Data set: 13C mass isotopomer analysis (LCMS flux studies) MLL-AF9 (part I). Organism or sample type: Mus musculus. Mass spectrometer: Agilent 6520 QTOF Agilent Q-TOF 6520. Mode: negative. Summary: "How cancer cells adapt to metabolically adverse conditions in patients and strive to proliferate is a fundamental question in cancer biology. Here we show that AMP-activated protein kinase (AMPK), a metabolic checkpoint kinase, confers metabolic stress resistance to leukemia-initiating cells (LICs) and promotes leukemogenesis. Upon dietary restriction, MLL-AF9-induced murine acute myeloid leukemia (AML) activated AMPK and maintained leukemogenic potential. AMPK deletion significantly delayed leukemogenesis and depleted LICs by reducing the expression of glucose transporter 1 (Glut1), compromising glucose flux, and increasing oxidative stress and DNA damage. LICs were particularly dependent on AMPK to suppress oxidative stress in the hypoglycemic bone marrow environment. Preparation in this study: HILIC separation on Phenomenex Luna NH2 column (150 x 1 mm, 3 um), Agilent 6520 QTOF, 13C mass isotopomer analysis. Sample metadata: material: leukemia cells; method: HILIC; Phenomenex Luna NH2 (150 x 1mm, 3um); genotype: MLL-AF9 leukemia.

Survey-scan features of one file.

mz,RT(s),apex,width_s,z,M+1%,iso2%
778.913,568,1.5e3,26,-,-,-
807.568,569,3.0e3,124,-,-,-
820.627,569,1.8e3,67,-,-,-
129.087,569,1.5e3,14,-,-,-
445.221,569,1.4e3,12,-,-,-
189.004,570,5.1e3,25,-,-,-
271.099,570,1.6e3,74,-,-,-
445.227,570,1.5e3,60,-,-,-
741.525,570,1.5e3,28,-,-,-
850.640,570,1.3e3,7,-,-,-
191.003,571,2.2e3,25,-,-,-
119.035,572,3.3e3,106,-,-,-
130.042,572,3.1e3,42,-,-,-
840.403,572,2.8e3,22,-,-,-
134.060,572,2.1e3,34,-,-,-
115.026,572,1.7e3,27,-,-,-
713.192,572,1.6e3,9,-,-,-
818.564,572,1.5e3,27,-,-,-
178.050,573,5.5e3,34,-,-,-
70.030,573,3.9e3,23,-,-,-
740.521,573,2.9e3,52,-,-,-
309.112,573,2.2e3,28,-,-,-
657.571,573,1.3e3,46,-,-,-
510.234,573,1.3e3,23,-,-,-
339.032,573,1.3e3,26,-,-,-
283.263,574,2.7e3,241,-,-,-
466.124,574,1.4e3,9,-,-,-
285.096,575,2.4e3,70,-,-,-
914.586,575,1.5e3,22,-,-,-
869.404,575,1.4e3,6,-,-,-
160.841,575,1.3e3,25,-,-,-
95.025,576,4.5e3,24,-,-,-
176.048,576,1.3e3,69,-,-,-
146.049,577,4.1e3,40,-,-,-
744.523,577,2.8e3,13,-,-,-
133.050,577,2.8e3,26,-,-,-
864.567,577,2.7e3,67,-,-,-
767.562,578,1.3e3,34,-,-,-
998.480,579,1.7e3,54,-,-,-
764.529,580,4.8e3,154,-,-,-
327.031,580,4.1e3,156,1,24,-
523.110,580,1.6e3,91,-,-,-
868.406,581,3.6e3,56,-,-,-
772.523,581,3.1e3,114,-,-,-
445.131,581,2.0e3,107,-,-,-
285.097,581,2.0e3,12,-,-,-
347.088,581,1.6e3,22,-,-,-
309.111,582,1.9e3,17,-,-,-
193.045,583,1.4e3,14,-,-,-
660.537,583,1.4e3,7,-,-,-
510.229,583,1.3e3,14,-,-,-
185.057,584,1.5e3,17,-,-,-
620.447,584,1.4e3,19,-,-,-
164.037,585,2.7e3,38,-,-,-
229.081,585,1.4e3,23,-,-,-
913.581,586,2.7e3,97,-,-,-
129.089,586,1.5e3,16,-,-,-
755.555,586,1.3e3,67,-,-,-
193.041,587,1.5e3,7,-,-,-
869.410,588,1.9e3,60,-,-,-
821.557,588,1.8e3,29,-,-,-
792.547,588,1.7e3,36,-,-,-
678.472,589,1.4e3,64,-,-,-
193.038,590,2.1e3,9,-,-,-
620.438,590,1.7e3,53,1,46,-
288.065,590,1.4e3,10,-,-,-
189.085,591,2.6e3,39,-,-,-
695.174,591,2.1e3,225,-,-,-
501.098,592,4.2e3,150,1,41,-
271.154,592,1.2e3,51,-,-,-
701.509,593,1.4e3,97,-,-,-
218.090,594,1.9e3,30,-,-,-
329.090,594,1.5e3,43,-,-,-
821.633,594,1.3e3,19,-,-,-
194.039,595,5.3e3,49,-,-,-
765.545,595,3.0e3,143,-,-,-
503.096,595,2.4e3,137,1,41,-
344.145,595,2.2e3,48,-,-,-
368.244,595,1.8e3,73,-,-,-
773.527,595,1.5e3,55,-,-,-
205.072,595,1.5e3,21,-,-,-
111.020,596,3.8e3,15,-,-,-
283.067,596,3.4e3,20,-,-,-
689.497,596,1.3e3,28,-,-,-
773.153,596,1.2e3,148,-,-,-
645.449,597,3.0e3,60,1,44,-
818.573,597,1.5e3,21,-,-,-
715.512,598,3.0e3,110,-,-,-
330.917,598,2.6e3,17,-,-,-
627.257,598,1.3e3,10,-,-,-
744.532,599,2.9e3,66,-,-,-
583.521,599,2.2e3,114,-,-,-
675.493,599,2.0e3,68,-,-,-
235.180,599,1.3e3,44,-,-,-
648.468,600,3.4e3,62,1,36,-
699.495,600,1.6e3,53,-,-,-
345.090,601,4.4e3,90,-,-,-
281.114,601,2.5e3,42,-,-,-
331.109,601,2.5e3,12,-,-,-
330.080,601,1.6e3,27,-,-,-
914.584,601,1.5e3,45,-,-,-
155.008,602,2.0e3,31,-,-,-
173.056,603,6.0e3,53,-,-,-
673.480,603,5.8e3,61,1,42,-
688.493,603,2.4e3,132,-,-,-
463.199,603,1.7e3,53,-,-,-
389.118,603,1.5e3,38,-,-,-
393.276,604,1.6e3,57,-,-,-
626.250,604,1.6e3,6,2,47,-
713.185,604,1.4e3,52,-,-,-
188.075,605,1.9e3,36,-,-,-
136.033,605,1.3e3,10,-,-,-
111.019,606,4.7e3,30,-,-,-
286.910,606,1.9e3,17,-,-,-
210.999,607,3.1e3,35,-,-,-
660.536,607,1.5e3,34,-,-,-
125.071,607,1.4e3,41,-,-,-
740.521,608,3.9e3,95,-,-,-
671.464,608,1.6e3,60,-,-,-
619.433,609,4.0e3,64,-,-,-
274.002,609,1.9e3,14,-,-,-
821.575,609,1.8e3,15,-,-,-
368.246,609,1.8e3,59,-,-,-
185.056,609,1.7e3,25,-,-,-
580.080,609,1.5e3,67,-,-,-
171.137,609,1.5e3,174,-,-,-
333.101,609,1.4e3,24,-,-,-
331.106,610,2.4e3,11,-,-,-
581.074,610,2.1e3,140,-,-,-
143.105,610,1.6e3,118,-,-,-
830.601,610,1.6e3,7,-,-,-
140.011,611,5.3e3,22,-,-,-
330.126,611,1.5e3,13,-,-,-
429.102,611,1.2e3,10,-,-,-
334.058,612,1.5e3,27,-,-,-
406.162,612,1.3e3,14,-,-,-
193.044,612,1.2e3,5,-,-,-
272.006,613,4.5e3,20,-,-,-
248.045,613,1.9e3,40,-,-,-
586.531,614,1.8e3,116,-,-,-
205.074,614,1.7e3,14,-,-,-
598.283,614,1.4e3,40,-,-,-
175.050,615,4.9e3,8,-,-,-
332.063,615,3.3e3,13,-,-,-
848.641,615,3.0e3,83,-,-,-
216.052,615,1.8e3,24,-,-,-
274.051,616,3.3e3,109,-,-,-
579.076,616,3.3e3,117,-,-,-
762.558,616,2.6e3,82,-,-,-
822.582,616,2.3e3,89,1,57,49
766.548,616,1.6e3,51,-,-,-
830.593,616,1.6e3,42,-,-,-
390.130,616,1.3e3,60,-,-,-
233.926,616,1.3e3,24,-,-,-
748.523,617,1.9e3,138,-,-,-
248.043,617,1.9e3,24,-,-,-
288.067,617,1.8e3,53,-,-,-
871.683,617,1.8e3,159,1,60,-
796.551,617,1.6e3,10,-,-,-
288.906,617,1.5e3,7,-,-,-
289.063,617,1.5e3,51,-,-,-
788.541,617,1.3e3,147,-,-,-
276.050,618,1.4e3,50,-,-,-
237.087,619,2.4e3,35,-,-,-
829.611,619,2.2e3,58,-,-,-
347.090,619,2.1e3,55,-,-,-
821.559,620,1.8e3,23,-,-,-
317.094,620,1.7e3,43,-,-,-
723.513,621,3.0e3,237,-,-,-
770.535,621,1.9e3,122,1,44,-
423.093,621,1.7e3,92,-,-,-
384.119,621,1.4e3,25,-,-,-
316.064,621,1.3e3,31,-,-,-
634.248,621,1.3e3,53,-,-,-
175.054,622,4.3e3,9,-,-,-
239.003,622,2.9e3,55,-,-,-
369.240,622,2.6e3,140,-,-,-
329.091,622,2.2e3,19,-,-,-
261.055,622,2.1e3,65,-,-,-
741.526,622,1.7e3,110,-,-,-
314.904,623,1.8e3,13,-,-,-
177.033,623,1.3e3,7,-,-,-
256.073,624,5.5e3,6,-,-,-
722.511,624,5.0e3,258,-,-,-
383.113,624,4.5e3,23,-,-,-
849.638,624,2.3e3,78,-,-,-
205.077,624,2.0e3,8,-,-,-
195.036,625,1.5e3,86,-,-,-
763.565,625,1.3e3,43,-,-,-
331.103,626,2.8e3,53,-,-,-
846.639,626,1.7e3,31,-,-,-
847.639,627,4.3e3,116,-,-,-
289.063,627,1.4e3,13,-,-,-
724.511,627,1.3e3,81,-,-,-
113.035,628,1.4e3,16,-,-,-
796.540,629,2.0e3,135,-,-,-
330.082,629,2.0e3,39,-,-,-
981.019,630,2.0e3,242,-,-,-
426.161,630,1.8e3,33,-,-,-
210.033,630,1.3e3,42,-,-,-
